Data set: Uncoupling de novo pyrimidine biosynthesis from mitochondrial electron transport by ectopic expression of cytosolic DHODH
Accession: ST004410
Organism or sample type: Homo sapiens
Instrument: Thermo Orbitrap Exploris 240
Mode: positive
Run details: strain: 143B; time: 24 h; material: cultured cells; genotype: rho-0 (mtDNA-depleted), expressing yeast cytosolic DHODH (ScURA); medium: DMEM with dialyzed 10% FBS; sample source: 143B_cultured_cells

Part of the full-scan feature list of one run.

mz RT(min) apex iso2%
698.748 15.63 7.8e4 -
440.863 15.67 4.2e5 -
240.144 15.67 9.5e4 -
258.891 15.69 6.5e5 -
478.819 15.69 2.7e5 -
638.810 15.69 1.5e5 -
676.766 15.69 9.7e4 -
456.837 15.70 3.4e5 -
106.086 15.70 7.6e4 -
516.775 15.70 6.4e4 -
274.865 15.72 1.7e5 -
472.811 15.75 1.3e5 -
450.829 15.77 1.0e5 -
434.855 15.78 4.2e5 -
610.820 15.78 1.8e5 -
654.784 15.78 1.3e5 -
236.909 15.80 6.9e5 -
418.881 15.80 6.2e5 -
616.828 15.80 1.9e5 -
252.883 15.80 9.8e4 -
238.907 15.84 6.3e4 -
632.802 15.86 1.5e5 -
193.998 15.88 8.9e5 -
74.097 15.92 1.1e5 -
156.077 15.92 1.0e5 -
277.095 15.92 8.2e4 -
252.144 15.92 6.4e4 -
412.873 15.94 4.7e5 -
193.998 15.95 1.1e6 -
396.899 15.95 1.0e6 -
770.811 15.95 1.2e5 -
764.802 15.95 8.6e4 -
792.793 15.95 7.9e4 -
566.857 15.95 7.3e4 -
594.846 15.98 3.2e5 -
588.838 15.98 2.0e5 -
390.891 15.98 1.9e5 -
214.927 16.02 3.0e5 -
786.784 16.02 7.6e4 -
298.186 16.03 8.5e4 -
